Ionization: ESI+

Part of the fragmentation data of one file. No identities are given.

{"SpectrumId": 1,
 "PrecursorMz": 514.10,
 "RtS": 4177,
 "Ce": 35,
 "peak_mz": [171.11, 375.37, 383.84, 425.43, 430.35, 439.45, 450.68, 456.84, 494.51, 495.57, 496.43, 497.35, 500.08, 501.72, 502.65, 503.73, 504.70, 507.58],
 "int": [14, 54, 8, 14, 9, 45, 9, 19, 18, 16, 8, 9, 26, 100, 9, 10, 7, 69]}

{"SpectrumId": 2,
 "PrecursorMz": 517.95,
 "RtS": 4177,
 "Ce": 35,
 "peak_mz": [322.26, 370.41, 371.25, 382.77, 388.25, 432.84, 438.09, 446.70, 447.34, 454.89, 455.88, 475.23, 499.13, 500.06, 502.34, 506.60, 507.81, 508.52],
 "int": [100, 8, 9, 34, 10, 18, 18, 88, 11, 17, 35, 93, 16, 12, 9, 99, 9, 14]}

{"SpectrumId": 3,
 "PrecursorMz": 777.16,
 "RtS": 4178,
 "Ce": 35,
 "peak_mz": [561.32, 574.57, 583.59, 644.39, 647.33, 648.04, 695.36, 703.41, 704.35, 712.68, 713.58, 731.27, 755.50, 759.28, 760.05, 761.41, 762.23, 768.14],
 "int": [7, 8, 12, 12, 9, 8, 9, 10, 37, 15, 9, 20, 13, 100, 14, 11, 85, 22]}

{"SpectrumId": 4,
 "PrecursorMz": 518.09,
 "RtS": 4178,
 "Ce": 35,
 "peak_mz": [322.31, 382.92, 388.32, 432.78, 437.75, 446.83, 447.48, 455.13, 455.89, 475.35, 499.13, 499.81, 500.93, 502.62, 506.60, 507.30, 508.01, 508.72],
 "int": [94, 39, 7, 9, 14, 79, 26, 27, 54, 100, 7, 13, 7, 10, 40, 17, 13, 19]}

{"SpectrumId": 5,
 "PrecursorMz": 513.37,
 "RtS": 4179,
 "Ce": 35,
 "peak_mz": [171.01, 343.19, 355.35, 375.33, 384.09, 439.53, 448.39, 456.80, 468.80, 494.38, 495.38, 496.56, 497.69, 500.10, 501.19, 501.81, 502.76, 504.08],
 "int": [11, 21, 22, 84, 33, 57, 21, 31, 23, 31, 54, 35, 14, 46, 63, 100, 27, 25]}

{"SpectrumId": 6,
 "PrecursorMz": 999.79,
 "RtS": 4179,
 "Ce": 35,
 "peak_mz": [423.33, 763.19, 773.38, 803.53, 804.73, 830.04, 839.73, 851.90, 859.45, 871.73, 875.99, 892.65, 921.51, 927.53, 980.48, 981.72, 982.95, 984.89],
 "int": [21, 30, 25, 38, 22, 34, 25, 27, 30, 20, 38, 54, 22, 27, 23, 100, 32, 55]}

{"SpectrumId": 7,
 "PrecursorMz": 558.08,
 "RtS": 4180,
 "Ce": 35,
 "peak_mz": [378.39, 384.27, 423.90, 444.05, 472.35, 473.56, 490.29, 492.35, 495.44, 496.59, 513.33, 515.20, 539.14, 540.30, 541.35, 545.89, 549.01, 549.81],
 "int": [15, 14, 13, 19, 19, 14, 14, 14, 14, 13, 30, 27, 16, 100, 36, 16, 79, 17]}

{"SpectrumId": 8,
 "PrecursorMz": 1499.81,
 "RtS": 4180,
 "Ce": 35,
 "peak_mz": [661.54, 772.60, 789.54, 869.44, 1015.65, 1025.46, 1112.63, 1129.72, 1222.66, 1240.59, 1242.57, 1318.72, 1329.72, 1335.59, 1336.75, 1353.77, 1481.88, 1482.81],
 "int": [20, 16, 20, 13, 100, 19, 15, 26, 19, 17, 17, 14, 56, 29, 14, 35, 62, 38]}

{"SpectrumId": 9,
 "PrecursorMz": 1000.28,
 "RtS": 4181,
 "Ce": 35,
 "peak_mz": [460.48, 647.10, 758.75, 773.55, 813.31, 841.32, 850.78, 853.54, 926.60, 933.53, 935.37, 939.21, 981.64, 982.54, 985.68, 986.35, 987.42, 988.69],
 "int": [22, 35, 50, 26, 28, 23, 36, 48, 36, 32, 37, 22, 100, 47, 23, 26, 19, 33]}

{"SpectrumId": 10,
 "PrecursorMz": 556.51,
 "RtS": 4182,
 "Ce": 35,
 "peak_mz": [401.24, 426.25, 443.17, 445.19, 465.22, 489.43, 509.80, 511.28, 512.29, 525.69, 538.51, 539.26, 540.76, 542.73, 544.25, 546.63, 547.58, 548.36],
 "int": [21, 43, 25, 24, 20, 20, 29, 27, 35, 24, 100, 95, 69, 55, 30, 85, 91, 36]}

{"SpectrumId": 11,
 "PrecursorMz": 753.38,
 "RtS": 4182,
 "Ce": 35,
 "peak_mz": [468.08, 509.76, 510.87, 567.98, 579.21, 593.62, 623.94, 625.44, 641.29, 644.82, 662.38, 663.49, 667.92, 668.70, 670.13, 735.42, 736.44, 744.08],
 "int": [24, 44, 58, 43, 31, 27, 47, 66, 29, 24, 45, 49, 53, 43, 60, 100, 52, 43]}

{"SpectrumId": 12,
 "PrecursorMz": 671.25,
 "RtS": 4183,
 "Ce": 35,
 "peak_mz": [444.28, 501.42, 546.95, 549.33, 555.47, 591.50, 595.11, 606.41, 608.74, 615.26, 628.96, 652.46, 653.43, 654.34, 655.80, 656.43, 661.54, 662.37],
 "int": [52, 24, 32, 28, 40, 44, 52, 21, 22, 22, 24, 82, 100, 62, 55, 42, 50, 37]}

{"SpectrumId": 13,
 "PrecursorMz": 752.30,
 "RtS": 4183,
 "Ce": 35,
 "peak_mz": [354.31, 467.30, 468.28, 469.36, 475.43, 476.47, 485.22, 486.34, 487.33, 565.96, 566.72, 622.72, 661.50, 662.42, 663.50, 666.31, 667.04, 734.20],
 "int": [21, 15, 37, 24, 34, 31, 29, 29, 19, 23, 29, 28, 25, 24, 15, 100, 57, 38]}

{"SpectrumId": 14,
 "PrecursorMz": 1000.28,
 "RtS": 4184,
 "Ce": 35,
 "peak_mz": [539.05, 551.17, 558.58, 646.33, 666.65, 712.17, 752.72, 786.43, 820.94, 837.38, 871.52, 889.48, 907.47, 909.68, 920.46, 981.55, 983.32, 985.83],
 "int": [13, 20, 12, 11, 11, 10, 10, 14, 12, 11, 30, 19, 17, 50, 16, 100, 24, 29]}

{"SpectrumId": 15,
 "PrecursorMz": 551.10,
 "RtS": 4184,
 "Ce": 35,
 "peak_mz": [371.35, 407.25, 409.19, 437.19, 467.93, 478.06, 492.37, 493.64, 494.45, 506.32, 507.70, 532.39, 533.29, 534.31, 536.40, 539.25, 541.94, 542.72],
 "int": [14, 20, 19, 22, 16, 21, 15, 25, 15, 45, 19, 59, 100, 84, 14, 29, 73, 38]}

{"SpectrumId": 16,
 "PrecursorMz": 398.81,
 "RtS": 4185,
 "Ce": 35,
 "peak_mz": [286.21, 316.14, 326.07, 327.28, 331.52, 333.84, 335.11, 340.54, 342.54, 354.80, 355.88, 380.04, 381.16, 384.30, 389.41, 390.46, 392.55, 399.01],
 "int": [59, 18, 18, 19, 18, 23, 27, 37, 32, 38, 24, 43, 81, 27, 100, 37, 16, 29]}

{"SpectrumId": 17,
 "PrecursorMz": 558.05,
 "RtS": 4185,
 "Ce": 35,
 "peak_mz": [319.41, 355.06, 371.43, 396.23, 427.21, 446.04, 486.32, 497.10, 497.87, 500.32, 512.83, 513.71, 515.92, 539.51, 540.30, 541.27, 543.21, 548.82],
 "int": [16, 25, 13, 20, 13, 12, 20, 12, 13, 24, 12, 12, 20, 59, 49, 73, 45, 100]}

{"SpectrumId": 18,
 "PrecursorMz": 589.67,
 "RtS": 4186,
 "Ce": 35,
 "peak_mz": [446.96, 503.77, 516.31, 520.94, 522.31, 529.69, 545.29, 546.30, 549.66, 571.39, 572.30, 573.30, 574.44, 577.28, 579.58, 580.70, 583.40, 589.37],
 "int": [20, 21, 29, 22, 29, 18, 22, 57, 29, 53, 35, 20, 72, 28, 100, 37, 27, 17]}

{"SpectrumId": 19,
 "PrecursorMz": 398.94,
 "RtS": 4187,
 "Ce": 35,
 "peak_mz": [286.16, 323.29, 328.04, 343.31, 355.11, 356.46, 357.13, 372.67, 379.34, 380.28, 381.33, 383.78, 384.79, 389.45, 390.09, 390.97, 393.40, 398.58],
 "int": [41, 15, 15, 30, 27, 23, 15, 15, 21, 56, 100, 25, 24, 83, 21, 38, 17, 23]}

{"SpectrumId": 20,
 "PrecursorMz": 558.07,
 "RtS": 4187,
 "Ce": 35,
 "peak_mz": [409.66, 426.13, 471.14, 500.25, 503.21, 513.22, 514.44, 515.28, 535.21, 538.92, 540.16, 540.86, 541.53, 544.51, 548.55, 549.35, 552.37, 553.96],
 "int": [16, 30, 26, 28, 17, 26, 30, 16, 16, 22, 100, 38, 64, 17, 53, 85, 18, 20]}

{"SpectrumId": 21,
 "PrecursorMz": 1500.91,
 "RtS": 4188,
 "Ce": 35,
 "peak_mz": [661.47, 789.52, 1015.69, 1016.68, 1025.65, 1112.63, 1129.75, 1222.70, 1240.78, 1329.77, 1330.87, 1335.84, 1336.68, 1353.68, 1354.69, 1481.77, 1482.85, 1483.92],
 "int": [20, 22, 100, 34, 19, 17, 24, 16, 18, 50, 25, 25, 30, 38, 22, 61, 76, 27]}

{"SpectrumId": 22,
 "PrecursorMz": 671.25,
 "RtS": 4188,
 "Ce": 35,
 "peak_mz": [385.08, 444.46, 445.14, 510.12, 536.51, 541.30, 552.56, 602.15, 613.93, 629.60, 631.53, 652.56, 653.46, 654.46, 656.33, 657.99, 660.27, 661.52],
 "int": [6, 6, 6, 6, 10, 6, 7, 7, 6, 16, 6, 29, 21, 7, 16, 17, 100, 14]}

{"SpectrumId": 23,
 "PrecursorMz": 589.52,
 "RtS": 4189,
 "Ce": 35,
 "peak_mz": [345.09, 461.51, 475.20, 524.64, 532.19, 539.35, 544.66, 546.24, 547.62, 570.53, 571.42, 572.27, 573.95, 574.84, 576.30, 577.22, 580.15, 581.10],
 "int": [35, 40, 40, 36, 30, 59, 100, 82, 50, 35, 32, 31, 40, 53, 33, 75, 54, 55]}

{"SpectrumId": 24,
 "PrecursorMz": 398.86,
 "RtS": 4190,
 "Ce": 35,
 "peak_mz": [286.03, 314.13, 315.25, 327.52, 341.39, 343.01, 343.99, 354.44, 355.29, 379.96, 381.12, 383.11, 384.76, 389.15, 390.08, 390.93, 392.11, 398.94],
 "int": [56, 21, 19, 28, 18, 21, 15, 17, 27, 48, 100, 15, 37, 41, 95, 49, 15, 17]}

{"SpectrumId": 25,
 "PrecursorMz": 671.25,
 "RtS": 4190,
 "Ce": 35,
 "peak_mz": [288.33, 485.62, 541.87, 602.77, 605.55, 606.72, 607.71, 609.67, 625.44, 626.98, 640.05, 653.37, 654.33, 656.15, 657.04, 658.23, 660.30, 661.40],
 "int": [20, 17, 21, 19, 21, 19, 34, 30, 30, 48, 28, 79, 30, 20, 53, 80, 100, 17]}

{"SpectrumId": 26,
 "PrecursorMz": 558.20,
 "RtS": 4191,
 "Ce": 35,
 "peak_mz": [244.23, 350.11, 372.08, 447.27, 475.35, 480.35, 488.03, 501.32, 513.20, 514.45, 515.17, 539.15, 540.49, 541.35, 544.02, 548.96, 549.87, 553.92],
 "int": [24, 21, 22, 23, 44, 33, 46, 23, 31, 21, 22, 19, 43, 100, 38, 32, 56, 19]}

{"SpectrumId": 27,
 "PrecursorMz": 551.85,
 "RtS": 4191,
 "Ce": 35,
 "peak_mz": [309.16, 424.46, 447.40, 459.76, 466.21, 467.39, 471.45, 480.81, 481.42, 489.47, 533.36, 534.26, 535.29, 539.57, 541.08, 542.52, 543.46, 544.12],
 "int": [13, 14, 13, 14, 13, 15, 14, 12, 12, 18, 74, 100, 38, 57, 24, 73, 26, 14]}

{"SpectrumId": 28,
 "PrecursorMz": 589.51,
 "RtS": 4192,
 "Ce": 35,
 "peak_mz": [385.49, 459.36, 461.43, 475.29, 525.26, 544.40, 545.26, 546.25, 550.18, 569.04, 571.44, 572.28, 574.03, 575.39, 577.12, 579.10, 580.70, 581.32],
 "int": [21, 24, 20, 28, 24, 35, 26, 29, 25, 30, 77, 23, 100, 28, 45, 22, 48, 55]}

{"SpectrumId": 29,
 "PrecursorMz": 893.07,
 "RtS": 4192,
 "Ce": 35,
 "peak_mz": [776.56, 804.19, 805.10, 807.17, 819.67, 823.23, 824.35, 827.20, 828.23, 829.99, 832.35, 872.84, 874.66, 875.62, 877.42, 878.06, 879.06, 880.72],
 "int": [17, 18, 16, 17, 19, 21, 21, 19, 26, 21, 15, 14, 100, 30, 19, 19, 19, 14]}

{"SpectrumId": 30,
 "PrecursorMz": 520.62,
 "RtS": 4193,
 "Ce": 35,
 "peak_mz": [322.71, 331.47, 370.45, 371.36, 384.39, 385.43, 434.52, 435.48, 440.03, 448.51, 449.33, 449.94, 475.37, 476.53, 499.86, 500.52, 508.50, 509.43],
 "int": [6, 10, 6, 7, 13, 15, 20, 24, 6, 100, 77, 51, 41, 18, 20, 23, 39, 5]}

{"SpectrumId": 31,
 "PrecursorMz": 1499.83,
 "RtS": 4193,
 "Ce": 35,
 "peak_mz": [661.48, 772.51, 789.57, 997.49, 1007.84, 1015.63, 1025.67, 1112.69, 1129.55, 1222.53, 1240.70, 1242.70, 1329.68, 1335.84, 1336.78, 1353.72, 1481.80, 1482.85],
 "int": [21, 15, 20, 12, 11, 100, 25, 20, 26, 18, 18, 14, 62, 27, 18, 40, 68, 46]}

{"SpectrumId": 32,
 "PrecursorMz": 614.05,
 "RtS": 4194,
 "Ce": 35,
 "peak_mz": [391.87, 445.24, 464.27, 496.26, 499.43, 528.17, 549.80, 568.99, 569.99, 573.28, 575.57, 593.93, 595.63, 596.39, 597.58, 601.40, 604.87, 605.74],
 "int": [16, 72, 16, 14, 14, 14, 53, 18, 15, 23, 15, 16, 44, 100, 14, 29, 53, 15]}

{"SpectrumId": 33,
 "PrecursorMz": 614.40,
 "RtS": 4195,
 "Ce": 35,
 "peak_mz": [392.40, 445.42, 466.92, 486.21, 530.96, 541.87, 542.84, 544.14, 545.18, 553.13, 555.60, 571.08, 595.28, 596.48, 597.44, 599.37, 604.98, 606.61],
 "int": [21, 47, 26, 18, 20, 22, 30, 20, 20, 17, 18, 24, 18, 95, 52, 17, 100, 24]}

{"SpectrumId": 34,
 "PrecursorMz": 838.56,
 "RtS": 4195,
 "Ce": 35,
 "peak_mz": [755.55, 758.25, 759.71, 772.88, 775.22, 776.07, 777.27, 778.99, 780.09, 794.29, 818.90, 820.24, 821.22, 822.28, 823.00, 825.24, 826.97, 829.35],
 "int": [5, 4, 5, 5, 4, 4, 13, 4, 4, 4, 4, 7, 9, 10, 13, 100, 18, 21]}

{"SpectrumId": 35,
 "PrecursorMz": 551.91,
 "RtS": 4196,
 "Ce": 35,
 "peak_mz": [355.49, 393.02, 406.25, 424.19, 438.00, 458.57, 482.94, 488.08, 493.80, 507.66, 533.18, 534.22, 535.36, 538.85, 540.64, 542.70, 543.46, 551.81],
 "int": [14, 17, 16, 23, 15, 22, 16, 26, 19, 28, 45, 100, 34, 31, 16, 71, 14, 14]}

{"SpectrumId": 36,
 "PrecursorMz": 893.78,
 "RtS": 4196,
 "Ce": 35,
 "peak_mz": [806.22, 813.45, 815.83, 819.99, 821.20, 823.23, 827.18, 828.69, 829.79, 830.67, 875.19, 875.82, 876.47, 877.81, 878.59, 879.87, 881.52, 884.60],
 "int": [32, 15, 21, 32, 39, 32, 17, 25, 29, 17, 100, 45, 20, 49, 37, 49, 94, 17]}

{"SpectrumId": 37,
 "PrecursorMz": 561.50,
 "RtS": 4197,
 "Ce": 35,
 "peak_mz": [381.78, 404.30, 455.48, 476.18, 489.91, 502.00, 505.39, 517.75, 518.57, 543.39, 544.15, 545.20, 547.12, 549.23, 550.16, 552.03, 552.98, 561.49],
 "int": [14, 14, 14, 15, 18, 17, 21, 14, 22, 55, 76, 52, 25, 30, 23, 100, 95, 27]}

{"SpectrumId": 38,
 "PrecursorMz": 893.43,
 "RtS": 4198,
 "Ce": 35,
 "peak_mz": [748.39, 762.93, 804.84, 805.62, 815.66, 826.62, 828.32, 829.06, 829.80, 830.93, 874.80, 875.58, 876.69, 877.32, 877.95, 879.29, 880.03, 881.28],
 "int": [21, 19, 32, 19, 23, 21, 29, 25, 30, 34, 66, 100, 41, 25, 41, 37, 23, 43]}

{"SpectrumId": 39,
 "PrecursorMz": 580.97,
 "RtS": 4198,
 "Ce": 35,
 "peak_mz": [452.41, 466.71, 507.22, 518.28, 524.31, 536.35, 540.18, 540.99, 562.38, 563.27, 564.30, 565.41, 566.41, 568.47, 571.23, 572.11, 575.11, 580.92],
 "int": [12, 11, 10, 10, 12, 23, 21, 10, 37, 100, 40, 9, 24, 26, 38, 56, 14, 22]}

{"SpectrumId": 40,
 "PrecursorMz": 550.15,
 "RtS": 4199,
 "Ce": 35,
 "peak_mz": [404.10, 419.24, 422.00, 439.30, 491.36, 493.63, 495.62, 506.13, 507.41, 531.28, 532.38, 533.49, 535.07, 537.03, 537.79, 539.01, 540.81, 541.95],
 "int": [22, 20, 31, 22, 20, 23, 22, 23, 22, 48, 81, 100, 32, 57, 38, 40, 72, 54]}

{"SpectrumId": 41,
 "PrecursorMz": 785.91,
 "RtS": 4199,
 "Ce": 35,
 "peak_mz": [563.45, 601.75, 657.45, 692.64, 712.81, 719.29, 721.32, 724.47, 741.66, 742.67, 743.91, 765.43, 767.64, 768.49, 770.72, 773.27, 776.51, 777.59],
 "int": [12, 13, 13, 12, 26, 14, 24, 15, 18, 28, 12, 13, 75, 72, 100, 12, 92, 30]}

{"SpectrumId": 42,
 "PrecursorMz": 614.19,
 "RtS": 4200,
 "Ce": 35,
 "peak_mz": [332.43, 445.29, 499.12, 548.46, 551.49, 552.95, 570.19, 593.84, 595.73, 596.53, 597.54, 598.88, 600.40, 601.34, 605.18, 606.05, 608.63, 610.08],
 "int": [17, 41, 23, 23, 21, 20, 20, 39, 54, 59, 34, 30, 42, 23, 100, 25, 27, 27]}

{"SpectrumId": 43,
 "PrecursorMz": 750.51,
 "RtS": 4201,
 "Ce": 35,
 "peak_mz": [353.34, 354.24, 422.34, 440.42, 450.41, 467.37, 468.34, 475.53, 476.43, 485.44, 508.75, 565.72, 622.52, 661.56, 662.51, 665.84, 732.99, 733.73],
 "int": [28, 20, 18, 21, 15, 31, 41, 54, 14, 46, 27, 51, 15, 49, 20, 100, 18, 27]}

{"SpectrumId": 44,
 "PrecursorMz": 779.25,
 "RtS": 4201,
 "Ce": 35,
 "peak_mz": [426.34, 542.35, 584.98, 585.73, 640.05, 648.93, 649.77, 661.44, 694.22, 696.67, 704.93, 705.75, 760.39, 761.25, 763.21, 763.86, 769.16, 769.80],
 "int": [19, 22, 42, 38, 40, 46, 30, 27, 22, 21, 30, 54, 79, 100, 31, 89, 51, 95]}

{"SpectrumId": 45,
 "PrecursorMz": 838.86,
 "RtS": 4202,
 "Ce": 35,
 "peak_mz": [751.69, 755.53, 759.84, 769.29, 775.83, 777.29, 793.17, 794.16, 818.32, 819.27, 820.37, 821.20, 822.44, 823.29, 824.59, 825.40, 827.05, 829.47],
 "int": [4, 6, 4, 4, 8, 15, 4, 6, 6, 4, 7, 16, 14, 11, 8, 100, 20, 41]}

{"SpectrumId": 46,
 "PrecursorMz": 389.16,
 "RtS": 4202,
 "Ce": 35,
 "peak_mz": [129.90, 278.16, 288.04, 300.96, 315.19, 318.22, 332.80, 344.96, 346.19, 347.96, 370.19, 371.25, 372.15, 373.59, 375.91, 378.91, 380.08, 381.09],
 "int": [7, 8, 7, 7, 8, 7, 11, 29, 10, 11, 63, 100, 26, 11, 8, 7, 39, 12]}

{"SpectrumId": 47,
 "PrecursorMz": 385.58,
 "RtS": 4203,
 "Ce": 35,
 "peak_mz": [129.88, 254.92, 268.06, 270.34, 272.95, 298.18, 312.21, 314.50, 324.89, 341.71, 357.10, 358.19, 359.11, 360.89, 367.18, 368.27, 369.24, 376.47],
 "int": [39, 14, 13, 14, 14, 21, 15, 15, 14, 17, 16, 21, 17, 19, 65, 100, 35, 18]}

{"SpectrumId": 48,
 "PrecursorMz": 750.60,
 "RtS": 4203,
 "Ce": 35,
 "peak_mz": [353.14, 354.28, 422.38, 440.36, 450.29, 467.32, 468.36, 475.41, 485.33, 508.63, 565.65, 622.21, 661.52, 662.65, 665.42, 666.10, 733.05, 733.66],
 "int": [40, 34, 29, 30, 21, 56, 52, 87, 73, 32, 96, 43, 79, 27, 100, 66, 38, 27]}

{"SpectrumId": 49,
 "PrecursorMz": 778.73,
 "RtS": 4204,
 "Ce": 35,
 "peak_mz": [576.02, 584.37, 585.15, 639.86, 648.88, 693.70, 696.30, 704.33, 705.28, 713.95, 714.69, 717.22, 759.91, 760.52, 761.15, 762.98, 763.69, 769.19],
 "int": [12, 21, 27, 15, 47, 15, 14, 14, 61, 12, 14, 13, 65, 89, 44, 94, 40, 100]}

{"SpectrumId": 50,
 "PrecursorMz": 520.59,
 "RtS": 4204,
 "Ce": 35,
 "peak_mz": [322.83, 371.40, 384.10, 385.07, 386.04, 434.52, 435.46, 436.26, 448.55, 449.49, 450.35, 475.35, 476.50, 500.12, 501.06, 508.30, 509.13, 511.58],
 "int": [6, 9, 7, 15, 10, 12, 24, 6, 63, 100, 17, 26, 13, 25, 7, 21, 12, 6]}

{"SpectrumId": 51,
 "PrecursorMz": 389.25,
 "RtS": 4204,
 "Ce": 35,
 "peak_mz": [129.89, 260.69, 279.27, 306.86, 317.84, 319.32, 323.16, 346.12, 347.33, 360.96, 370.31, 371.25, 372.37, 373.06, 374.65, 380.09, 381.08, 383.65],
 "int": [25, 13, 13, 12, 13, 19, 12, 22, 27, 11, 59, 100, 60, 14, 10, 79, 24, 11]}

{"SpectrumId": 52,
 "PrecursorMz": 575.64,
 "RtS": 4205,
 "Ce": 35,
 "peak_mz": [320.89, 450.56, 460.42, 461.22, 491.53, 504.39, 506.98, 510.71, 518.77, 530.45, 532.21, 557.44, 558.27, 559.27, 561.37, 565.31, 566.36, 567.15],
 "int": [18, 18, 36, 22, 21, 20, 28, 30, 21, 23, 26, 57, 95, 100, 31, 41, 39, 29]}

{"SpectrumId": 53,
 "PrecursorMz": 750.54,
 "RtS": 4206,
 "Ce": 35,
 "peak_mz": [353.20, 354.31, 388.38, 422.37, 440.39, 450.29, 467.33, 468.34, 475.41, 485.35, 508.38, 565.39, 566.07, 622.24, 661.55, 662.65, 665.73, 733.28],
 "int": [22, 21, 11, 17, 19, 14, 29, 36, 56, 44, 13, 31, 25, 29, 44, 15, 100, 45]}

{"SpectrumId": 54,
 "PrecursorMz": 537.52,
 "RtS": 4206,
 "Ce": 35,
 "peak_mz": [448.13, 455.97, 457.14, 467.94, 469.20, 478.13, 494.05, 494.69, 517.43, 518.79, 519.99, 520.79, 521.67, 522.44, 524.83, 525.58, 526.48, 527.31],
 "int": [4, 9, 6, 4, 5, 4, 8, 47, 6, 10, 7, 27, 14, 8, 41, 21, 10, 100]}

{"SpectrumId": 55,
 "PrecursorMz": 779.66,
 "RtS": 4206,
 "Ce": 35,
 "peak_mz": [475.46, 525.34, 542.41, 585.13, 586.15, 640.77, 649.24, 650.10, 661.49, 665.37, 694.16, 705.33, 706.18, 761.12, 761.75, 763.84, 769.47, 770.19],
 "int": [36, 35, 41, 79, 49, 44, 58, 40, 37, 28, 36, 34, 57, 52, 94, 59, 48, 100]}

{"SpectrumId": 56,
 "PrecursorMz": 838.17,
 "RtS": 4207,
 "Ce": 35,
 "peak_mz": [755.41, 759.93, 762.51, 772.31, 773.37, 775.37, 776.22, 777.24, 793.28, 817.82, 818.53, 820.60, 821.97, 822.64, 824.48, 825.20, 826.72, 829.31],
 "int": [7, 5, 6, 4, 7, 5, 9, 15, 9, 5, 6, 18, 8, 18, 15, 100, 22, 15]}

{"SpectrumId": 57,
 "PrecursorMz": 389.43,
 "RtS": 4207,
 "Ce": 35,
 "peak_mz": [129.82, 210.15, 261.23, 270.65, 332.82, 345.06, 345.83, 347.15, 348.03, 370.55, 371.24, 372.17, 373.14, 374.84, 380.25, 381.38, 383.43, 389.72],
 "int": [13, 10, 11, 12, 13, 45, 19, 19, 19, 30, 58, 71, 18, 15, 100, 35, 21, 17]}

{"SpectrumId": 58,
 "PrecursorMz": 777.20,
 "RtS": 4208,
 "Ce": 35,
 "peak_mz": [574.53, 583.33, 644.53, 647.64, 690.21, 695.29, 703.93, 704.63, 712.30, 713.17, 730.96, 731.66, 755.65, 758.91, 759.63, 761.84, 762.54, 768.15],
 "int": [11, 11, 11, 21, 9, 15, 23, 26, 12, 19, 13, 14, 10, 39, 100, 77, 35, 31]}

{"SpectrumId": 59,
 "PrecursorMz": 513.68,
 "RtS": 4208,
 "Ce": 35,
 "peak_mz": [170.83, 375.24, 376.00, 383.47, 439.35, 440.39, 450.83, 457.10, 472.75, 494.43, 495.51, 496.26, 500.03, 501.38, 502.10, 503.99, 504.69, 507.46],
 "int": [11, 40, 20, 6, 29, 9, 8, 12, 7, 26, 22, 13, 20, 28, 100, 9, 6, 17]}

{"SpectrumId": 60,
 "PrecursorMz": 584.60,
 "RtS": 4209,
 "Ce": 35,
 "peak_mz": [391.57, 436.91, 471.22, 510.00, 510.85, 520.42, 522.51, 526.23, 528.01, 540.01, 541.41, 543.80, 566.41, 567.46, 568.16, 573.19, 574.71, 575.70],
 "int": [17, 18, 15, 12, 13, 13, 16, 13, 13, 14, 21, 24, 23, 84, 16, 21, 56, 100]}
